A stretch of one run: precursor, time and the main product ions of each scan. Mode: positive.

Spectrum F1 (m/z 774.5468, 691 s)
* 104.074 -> 21
* 120.936 -> 7
* 132.074 -> 6
* 163.983 -> 49
* 184.050 -> 8
* 307.286 -> 15
* 445.266 -> 4
* 463.214 -> 11
* 464.219 -> 5
* 611.541 -> 6
* 633.524 -> 19
* 634.523 -> 15
* 712.489 -> 5
* 731.502 -> 53
* 732.506 -> 22
* 733.506 -> 8
* 770.603 -> 5
* 771.621 -> 13
* 772.575 -> 100
* 774.553 -> 59

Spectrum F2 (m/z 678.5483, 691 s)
* 136.045 -> 3
* 358.299 -> 22
* 359.302 -> 5
* 360.314 -> 2
* 422.299 -> 58
* 423.303 -> 17
* 424.300 -> 5
* 614.548 -> 22
* 615.553 -> 10
* 678.547 -> 100

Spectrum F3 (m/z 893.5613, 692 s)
* 539.239 -> 100
* 540.243 -> 39
* 541.243 -> 6
* 615.257 -> 20
* 616.263 -> 10
* 893.559 -> 27

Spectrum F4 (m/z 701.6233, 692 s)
* 108.016 -> 19
* 133.073 -> 4
* 336.316 -> 100
* 337.319 -> 29
* 382.305 -> 7
* 400.316 -> 63
* 401.318 -> 19
* 402.319 -> 5
* 645.504 -> 5
* 698.580 -> 4
* 699.509 -> 6

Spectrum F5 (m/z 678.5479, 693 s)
* 358.298 -> 23
* 359.302 -> 6
* 360.312 -> 3
* 422.300 -> 64
* 423.302 -> 16
* 424.301 -> 3
* 614.547 -> 28
* 615.552 -> 12
* 678.548 -> 100

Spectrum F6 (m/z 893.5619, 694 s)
* 539.239 -> 100
* 540.242 -> 39
* 541.243 -> 7
* 615.258 -> 20
* 616.264 -> 7
* 763.511 -> 4
* 893.560 -> 31

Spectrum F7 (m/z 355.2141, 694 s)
* 149.068 -> 6
* 159.089 -> 5
* 173.108 -> 6
* 252.258 -> 5
* 286.968 -> 6
* 353.136 -> 7
* 355.211 -> 100

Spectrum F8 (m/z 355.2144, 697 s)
* 159.058 -> 6
* 300.315 -> 15
* 353.158 -> 10
* 355.210 -> 100

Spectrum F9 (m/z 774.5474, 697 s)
* 104.075 -> 28
* 120.936 -> 20
* 132.072 -> 16
* 145.970 -> 5
* 163.983 -> 40
* 176.971 -> 4
* 184.054 -> 4
* 307.286 -> 8
* 331.255 -> 4
* 463.220 -> 16
* 611.544 -> 10
* 612.548 -> 5
* 633.517 -> 14
* 634.532 -> 7
* 712.484 -> 5
* 731.502 -> 43
* 732.512 -> 24
* 733.515 -> 12
* 771.609 -> 14
* 772.576 -> 100

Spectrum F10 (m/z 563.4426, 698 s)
* 90.943 -> 2
* 93.036 -> 3
* 95.014 -> 2
* 95.051 -> 3
* 105.037 -> 4
* 107.053 -> 5
* 109.068 -> 2
* 119.055 -> 3
* 121.070 -> 3
* 123.052 -> 2
* 123.087 -> 2
* 133.072 -> 2
* 143.058 -> 4
* 145.077 -> 2
* 147.090 -> 2
* 149.068 -> 4
* 159.091 -> 2
* 161.071 -> 7
* 163.085 -> 2
* 173.111 -> 2
* 185.106 -> 3
* 226.935 -> 2
* 227.164 -> 2
* 264.257 -> 2
* 267.196 -> 2
* 276.223 -> 2
* 285.209 -> 3
* 307.188 -> 9
* 308.195 -> 5
* 560.458 -> 2
* 560.520 -> 18
* 561.360 -> 4
* 561.405 -> 3
* 561.484 -> 3
* 561.519 -> 5
* 563.441 -> 100

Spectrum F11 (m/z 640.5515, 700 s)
* 83.050 -> 1
* 84.993 -> 18
* 85.997 -> 2
* 95.051 -> 2
* 99.012 -> 2
* 109.070 -> 1
* 111.086 -> 2
* 135.088 -> 3
* 144.074 -> 4
* 149.108 -> 2
* 165.139 -> 2
* 177.141 -> 4
* 178.148 -> 2
* 193.140 -> 2
* 195.151 -> 5
* 256.146 -> 1
* 267.256 -> 2
* 285.267 -> 4
* 295.176 -> 7
* 296.180 -> 1
* 297.192 -> 26
* 298.195 -> 6
* 356.275 -> 2
* 637.517 -> 2
* 637.642 -> 1
* 638.534 -> 24
* 640.551 -> 100

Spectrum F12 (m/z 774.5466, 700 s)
* 104.075 -> 17
* 120.935 -> 15
* 121.070 -> 6
* 132.074 -> 12
* 145.971 -> 6
* 163.983 -> 36
* 307.285 -> 8
* 308.292 -> 6
* 463.217 -> 12
* 611.540 -> 9
* 612.547 -> 5
* 633.521 -> 17
* 634.529 -> 6
* 635.530 -> 4
* 651.530 -> 5
* 731.503 -> 54
* 732.503 -> 17
* 771.592 -> 9
* 772.575 -> 100

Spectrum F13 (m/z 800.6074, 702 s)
* 104.075 -> 16
* 105.078 -> 2
* 132.073 -> 5
* 133.079 -> 1
* 158.940 -> 1
* 178.084 -> 4
* 184.052 -> 2
* 226.934 -> 1
* 237.057 -> 2
* 331.255 -> 1
* 371.245 -> 2
* 389.248 -> 2
* 433.311 -> 2
* 544.362 -> 1
* 603.458 -> 3
* 737.590 -> 1
* 738.515 -> 2
* 739.508 -> 2
* 744.533 -> 1
* 758.574 -> 1
* 796.527 -> 4
* 797.400 -> 1
* 797.535 -> 12
* 797.617 -> 3
* 798.529 -> 4
* 798.604 -> 6
* 800.608 -> 100

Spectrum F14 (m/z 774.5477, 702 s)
* 104.074 -> 20
* 105.079 -> 5
* 120.936 -> 14
* 132.074 -> 13
* 163.984 -> 17
* 175.125 -> 5
* 184.053 -> 4
* 307.286 -> 15
* 308.290 -> 4
* 463.217 -> 8
* 611.541 -> 9
* 613.539 -> 4
* 633.520 -> 14
* 634.529 -> 13
* 731.502 -> 38
* 732.511 -> 20
* 733.501 -> 5
* 771.605 -> 13
* 772.575 -> 100

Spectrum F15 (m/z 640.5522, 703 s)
* 83.014 -> 1
* 84.993 -> 21
* 85.066 -> 1
* 95.052 -> 1
* 97.067 -> 3
* 109.070 -> 4
* 123.088 -> 2
* 135.089 -> 2
* 137.107 -> 1
* 144.074 -> 4
* 175.125 -> 1
* 177.143 -> 6
* 178.143 -> 1
* 193.136 -> 2
* 195.154 -> 6
* 201.169 -> 1
* 213.160 -> 1
* 241.128 -> 1
* 255.143 -> 1
* 263.110 -> 1
* 267.251 -> 2
* 285.265 -> 4
* 286.264 -> 1
* 295.181 -> 4
* 296.192 -> 1
* 297.193 -> 21
* 298.193 -> 3
* 325.230 -> 1
* 356.264 -> 1
* 357.233 -> 1
* 383.355 -> 1
* 637.413 -> 1
* 637.500 -> 1
* 638.476 -> 1
* 638.536 -> 18
* 640.552 -> 100

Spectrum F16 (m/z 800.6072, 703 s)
* 104.076 -> 12
* 132.073 -> 9
* 167.954 -> 1
* 184.051 -> 3
* 185.051 -> 1
* 237.057 -> 3
* 331.177 -> 2
* 331.257 -> 1
* 336.183 -> 1
* 355.177 -> 1
* 357.191 -> 1
* 371.246 -> 2
* 391.205 -> 1
* 429.325 -> 1
* 433.304 -> 2
* 472.368 -> 2
* 481.256 -> 2
* 603.449 -> 2
* 735.561 -> 1
* 738.501 -> 2
* 739.511 -> 1
* 781.636 -> 1
* 782.592 -> 1
* 796.657 -> 1
* 797.528 -> 16
* 797.639 -> 3
* 798.537 -> 7
* 798.592 -> 8
* 798.641 -> 4
* 800.608 -> 100

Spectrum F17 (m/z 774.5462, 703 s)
* 104.075 -> 15
* 120.936 -> 9
* 121.073 -> 4
* 132.074 -> 9
* 133.072 -> 4
* 163.984 -> 30
* 307.289 -> 9
* 347.250 -> 5
* 377.218 -> 5
* 463.219 -> 8
* 464.222 -> 5
* 611.533 -> 5
* 633.519 -> 18
* 634.523 -> 8
* 712.488 -> 6
* 731.498 -> 35
* 732.507 -> 21
* 733.495 -> 6
* 771.616 -> 12
* 772.576 -> 100

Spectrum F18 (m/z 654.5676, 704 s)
* 84.994 -> 21
* 95.053 -> 6
* 135.089 -> 3
* 144.075 -> 9
* 163.122 -> 4
* 165.140 -> 3
* 189.141 -> 4
* 207.156 -> 6
* 219.193 -> 4
* 239.221 -> 4
* 257.233 -> 5
* 274.126 -> 3
* 309.195 -> 4
* 311.208 -> 4
* 336.317 -> 7
* 339.242 -> 15
* 396.308 -> 4
* 651.546 -> 7
* 652.553 -> 72
* 654.566 -> 100

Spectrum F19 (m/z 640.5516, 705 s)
* 81.035 -> 1
* 84.993 -> 18
* 85.066 -> 1
* 95.052 -> 2
* 97.070 -> 1
* 111.085 -> 2
* 135.090 -> 1
* 137.101 -> 1
* 144.074 -> 3
* 151.123 -> 1
* 157.025 -> 1
* 175.127 -> 2
* 177.143 -> 4
* 178.140 -> 1
* 191.160 -> 1
* 193.135 -> 2
* 195.152 -> 7
* 196.154 -> 2
* 227.106 -> 1
* 267.254 -> 1
* 285.264 -> 2
* 295.175 -> 4
* 296.178 -> 2
* 297.194 -> 24
* 298.194 -> 4
* 356.274 -> 2
* 383.357 -> 1
* 384.359 -> 1
* 637.382 -> 1
* 637.534 -> 1
* 638.537 -> 15
* 640.552 -> 100

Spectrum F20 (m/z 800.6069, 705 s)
* 104.074 -> 14
* 124.906 -> 2
* 132.074 -> 6
* 167.958 -> 1
* 178.086 -> 2
* 184.051 -> 6
* 231.180 -> 1
* 237.056 -> 1
* 255.108 -> 1
* 355.182 -> 1
* 371.246 -> 1
* 389.256 -> 1
* 413.269 -> 1
* 603.460 -> 2
* 717.569 -> 1
* 738.505 -> 3
* 750.231 -> 1
* 779.642 -> 1
* 796.538 -> 1
* 797.527 -> 11
* 797.638 -> 5
* 798.590 -> 5
* 798.644 -> 3
* 800.607 -> 100

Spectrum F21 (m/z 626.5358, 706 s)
* 71.048 -> 2
* 84.993 -> 18
* 99.011 -> 8
* 109.069 -> 2
* 111.048 -> 1
* 123.088 -> 1
* 135.089 -> 2
* 144.075 -> 6
* 179.120 -> 1
* 191.158 -> 3
* 209.168 -> 3
* 210.172 -> 2
* 239.220 -> 3
* 241.125 -> 2
* 257.233 -> 3
* 275.241 -> 2
* 283.175 -> 2
* 301.317 -> 1
* 311.211 -> 17
* 312.215 -> 3
* 354.328 -> 1
* 369.346 -> 1
* 370.288 -> 4
* 371.290 -> 1
* 541.001 -> 2
* 559.017 -> 1
* 591.466 -> 1
* 606.618 -> 2
* 607.624 -> 1
* 622.036 -> 1
* 623.037 -> 5
* 623.375 -> 2
* 624.038 -> 3
* 624.516 -> 2
* 624.617 -> 1
* 626.535 -> 100

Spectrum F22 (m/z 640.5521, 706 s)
* 84.993 -> 19
* 85.997 -> 1
* 93.034 -> 1
* 95.051 -> 4
* 97.068 -> 2
* 99.011 -> 3
* 109.070 -> 2
* 111.085 -> 3
* 121.071 -> 3
* 123.087 -> 4
* 139.083 -> 1
* 144.075 -> 4
* 149.106 -> 1
* 153.135 -> 1
* 171.039 -> 2
* 177.140 -> 4
* 178.148 -> 1
* 193.138 -> 3
* 195.153 -> 5
* 196.156 -> 1
* 223.184 -> 1
* 241.128 -> 1
* 267.252 -> 3
* 285.266 -> 4
* 286.264 -> 2
* 295.178 -> 4
* 296.181 -> 2
* 297.194 -> 22
* 298.199 -> 2
* 303.271 -> 1
* 356.267 -> 2
* 383.361 -> 2
* 624.539 -> 2
* 637.525 -> 1
* 638.537 -> 18
* 640.552 -> 100

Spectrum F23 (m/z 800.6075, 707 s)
* 86.061 -> 2
* 104.075 -> 13
* 132.073 -> 8
* 146.957 -> 1
* 167.957 -> 1
* 178.087 -> 2
* 184.053 -> 6
* 185.055 -> 1
* 223.107 -> 1
* 237.054 -> 1
* 291.144 -> 1
* 355.180 -> 1
* 371.255 -> 2
* 389.248 -> 1
* 404.244 -> 1
* 405.245 -> 1
* 414.291 -> 1
* 417.271 -> 1
* 421.263 -> 1
* 524.197 -> 1
* 544.359 -> 1
* 603.449 -> 2
* 604.465 -> 1
* 729.549 -> 1
* 733.560 -> 2
* 738.505 -> 2
* 739.511 -> 1
* 796.536 -> 2
* 797.532 -> 9
* 797.639 -> 5
* 798.543 -> 4
* 798.603 -> 7
* 800.610 -> 100

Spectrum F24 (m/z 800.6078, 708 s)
* 72.990 -> 1
* 104.075 -> 15
* 105.078 -> 1
* 132.074 -> 8
* 133.076 -> 2
* 136.061 -> 1
* 167.956 -> 2
* 178.082 -> 1
* 184.051 -> 4
* 291.142 -> 1
* 355.177 -> 2
* 357.153 -> 1
* 389.265 -> 1
* 544.359 -> 1
* 604.451 -> 2
* 731.563 -> 2
* 738.509 -> 2
* 783.603 -> 1
* 784.597 -> 1
* 785.609 -> 1
* 796.523 -> 2
* 796.632 -> 1
* 797.527 -> 10
* 797.653 -> 4
* 798.530 -> 4
* 798.623 -> 4
* 800.606 -> 100

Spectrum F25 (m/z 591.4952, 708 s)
* 159.092 -> 2
* 179.121 -> 4
* 262.238 -> 3
* 292.251 -> 2
* 303.216 -> 2
* 320.225 -> 2
* 321.233 -> 4
* 331.257 -> 5
* 335.243 -> 44
* 336.247 -> 10
* 349.265 -> 7
* 356.378 -> 3
* 363.278 -> 13
* 365.286 -> 2
* 573.519 -> 8
* 588.448 -> 2
* 588.546 -> 10
* 589.402 -> 2
* 589.543 -> 3
* 591.495 -> 100

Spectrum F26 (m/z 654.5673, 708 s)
* 84.993 -> 17
* 95.052 -> 4
* 97.067 -> 3
* 144.076 -> 6
* 165.138 -> 5
* 189.144 -> 3
* 207.153 -> 5
* 237.209 -> 4
* 255.144 -> 4
* 339.242 -> 13
* 340.245 -> 6
* 398.320 -> 5
* 399.325 -> 4
* 651.548 -> 5
* 652.554 -> 69
* 654.568 -> 100

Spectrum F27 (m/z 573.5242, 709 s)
* 107.052 -> 2
* 109.033 -> 3
* 165.103 -> 2
* 167.120 -> 2
* 179.120 -> 46
* 180.122 -> 6
* 193.135 -> 3
* 231.143 -> 2
* 286.240 -> 2
* 293.199 -> 3
* 303.215 -> 2
* 331.251 -> 9
* 332.254 -> 3
* 349.262 -> 20
* 350.272 -> 4
* 359.283 -> 5
* 377.296 -> 6
* 378.302 -> 3
* 517.465 -> 3
* 570.486 -> 2
* 571.509 -> 4
* 573.522 -> 100

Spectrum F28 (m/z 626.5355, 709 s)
* 71.045 -> 1
* 81.032 -> 1
* 84.993 -> 20
* 95.051 -> 1
* 97.067 -> 2
* 99.010 -> 10
* 100.015 -> 1
* 121.072 -> 2
* 123.088 -> 1
* 135.090 -> 2
* 137.104 -> 1
* 144.076 -> 3
* 161.105 -> 2
* 181.063 -> 1
* 209.168 -> 4
* 213.091 -> 1
* 221.203 -> 1
* 239.220 -> 2
* 257.231 -> 2
* 283.172 -> 1
* 303.269 -> 1
* 309.146 -> 1
* 311.210 -> 17
* 312.213 -> 4
* 354.327 -> 1
* 356.344 -> 1
* 370.291 -> 3
* 371.286 -> 1
* 478.994 -> 1
* 606.631 -> 2
* 623.032 -> 7
* 623.609 -> 1
* 624.038 -> 2
* 624.523 -> 2
* 624.623 -> 3
* 626.536 -> 100

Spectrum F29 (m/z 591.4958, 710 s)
* 251.183 -> 2
* 303.219 -> 2
* 320.229 -> 2
* 321.227 -> 2
* 331.249 -> 4
* 335.245 -> 37
* 336.250 -> 8
* 349.262 -> 2
* 363.274 -> 4
* 364.284 -> 2
* 573.523 -> 2
* 574.528 -> 2
* 588.556 -> 5
* 589.391 -> 2
* 589.433 -> 2
* 589.548 -> 2
* 591.495 -> 100

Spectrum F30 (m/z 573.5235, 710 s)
* 99.048 -> 2
* 109.031 -> 1
* 109.069 -> 2
* 119.056 -> 3
* 121.070 -> 2
* 123.051 -> 2
* 129.061 -> 1
* 133.073 -> 2
* 149.066 -> 1
* 167.079 -> 1
* 167.120 -> 2
* 177.104 -> 3
* 177.140 -> 1
* 179.120 -> 24
* 180.124 -> 5
* 189.146 -> 1
* 193.135 -> 1
* 249.164 -> 2
* 275.185 -> 2
* 289.237 -> 1
* 293.192 -> 4
* 303.257 -> 2
* 307.246 -> 1
* 321.227 -> 2
* 331.250 -> 10
* 332.253 -> 3
* 349.264 -> 21
* 350.266 -> 5
* 351.265 -> 1
* 359.286 -> 3
* 360.290 -> 1
* 377.296 -> 3
* 517.457 -> 3
* 570.506 -> 1
* 571.492 -> 2
* 573.523 -> 100

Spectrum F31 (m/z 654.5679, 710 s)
* 84.993 -> 28
* 135.092 -> 5
* 144.074 -> 6
* 165.137 -> 4
* 257.235 -> 4
* 339.242 -> 15
* 651.539 -> 4
* 652.553 -> 86
* 654.567 -> 100

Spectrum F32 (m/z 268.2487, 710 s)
* 93.035 -> 13
* 95.050 -> 7
* 102.095 -> 14
* 158.164 -> 9
* 186.198 -> 73
* 187.124 -> 9
* 226.235 -> 100

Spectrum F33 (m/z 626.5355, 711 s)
* 60.042 -> 1
* 71.048 -> 1
* 84.992 -> 16
* 85.067 -> 2
* 88.041 -> 1
* 95.051 -> 2
* 99.011 -> 9
* 107.056 -> 1
* 135.086 -> 1
* 144.075 -> 5
* 145.075 -> 2
* 149.106 -> 1
* 161.106 -> 2
* 191.161 -> 3
* 195.150 -> 1
* 209.168 -> 3
* 226.934 -> 1
* 239.219 -> 4
* 257.231 -> 4
* 269.159 -> 1
* 311.210 -> 19
* 312.210 -> 4
* 354.328 -> 1
* 355.278 -> 1
* 370.290 -> 2
* 371.279 -> 1
* 477.980 -> 1
* 541.015 -> 1
* 623.027 -> 6
* 623.382 -> 2
* 623.564 -> 1
* 624.023 -> 2
* 624.376 -> 1
* 624.528 -> 2
* 624.573 -> 1
* 626.535 -> 100

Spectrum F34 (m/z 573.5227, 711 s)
* 95.053 -> 1
* 109.032 -> 2
* 119.055 -> 2
* 123.051 -> 4
* 165.101 -> 1
* 177.108 -> 2
* 179.119 -> 34
* 180.124 -> 3
* 293.196 -> 4
* 303.256 -> 2
* 331.251 -> 12
* 332.256 -> 4
* 349.265 -> 21
* 350.268 -> 5
* 359.284 -> 2
* 377.296 -> 2
* 517.454 -> 3
* 518.462 -> 1
* 573.523 -> 100

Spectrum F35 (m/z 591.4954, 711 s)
* 303.253 -> 2
* 335.245 -> 42
* 336.247 -> 16
* 349.262 -> 4
* 573.531 -> 2
* 588.550 -> 4
* 589.385 -> 2
* 589.552 -> 2
* 591.494 -> 100

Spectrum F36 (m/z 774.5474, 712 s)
* 104.074 -> 20
* 109.069 -> 5
* 120.937 -> 11
* 132.073 -> 11
* 145.970 -> 4
* 163.983 -> 26
* 307.289 -> 10
* 365.254 -> 5
* 463.224 -> 9
* 611.541 -> 4
* 612.554 -> 5
* 633.524 -> 24
* 634.530 -> 8
* 645.505 -> 5
* 712.490 -> 5
* 731.500 -> 55
* 732.507 -> 18
* 733.507 -> 5
* 771.611 -> 14
* 772.574 -> 100

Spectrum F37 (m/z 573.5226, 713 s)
* 99.046 -> 2
* 107.054 -> 2
* 123.050 -> 5
* 147.091 -> 1
* 165.104 -> 2
* 179.120 -> 32
* 180.123 -> 6
* 193.137 -> 3
* 281.191 -> 2
* 289.236 -> 3
* 293.199 -> 5
* 331.252 -> 12
* 332.254 -> 4
* 349.262 -> 25
* 350.268 -> 6
* 377.294 -> 1
* 517.456 -> 3
* 518.458 -> 1
* 573.522 -> 100

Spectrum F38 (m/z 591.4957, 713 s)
* 179.118 -> 4
* 303.215 -> 5
* 310.299 -> 3
* 320.232 -> 3
* 321.227 -> 3
* 331.251 -> 4
* 335.245 -> 61
* 336.247 -> 19
* 349.259 -> 4
* 356.373 -> 3
* 573.528 -> 5
* 588.555 -> 5
* 591.494 -> 100

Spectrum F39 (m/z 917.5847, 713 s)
* 518.224 -> 4
* 551.267 -> 4
* 578.247 -> 7
* 579.258 -> 10
* 580.271 -> 7
* 589.247 -> 5
* 590.251 -> 6
* 621.271 -> 100
* 622.272 -> 34
* 623.263 -> 7
* 625.216 -> 6
* 638.279 -> 17
* 639.280 -> 69
* 640.282 -> 31
* 641.281 -> 4
* 643.226 -> 5
* 885.553 -> 5
* 886.571 -> 6
* 899.572 -> 21
* 900.574 -> 14
* 915.719 -> 9
* 917.584 -> 96

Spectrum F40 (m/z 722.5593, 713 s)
* 95.052 -> 2
* 104.073 -> 19
* 127.048 -> 1
* 128.112 -> 2
* 132.073 -> 10
* 135.087 -> 1
* 178.086 -> 2
* 293.162 -> 1
* 339.140 -> 1
* 357.151 -> 2
* 522.521 -> 1
* 591.466 -> 1
* 602.545 -> 1
* 657.552 -> 1
* 665.477 -> 2
* 685.438 -> 7
* 686.442 -> 3
* 719.600 -> 2
* 720.553 -> 3
* 720.633 -> 3
* 722.558 -> 100

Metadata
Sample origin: Sarcophyton glaucum
Mass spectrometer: maXis
Latitude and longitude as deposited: 7.08 N, 134.26 E
Method: C18 reverse phase, ESI positive, maXis
Material: soft coral tissue, dried
Extract: dichloromethane-methanol (1:1)
Genotype: clade D
Data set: Sarcophyton coral samples from Palau
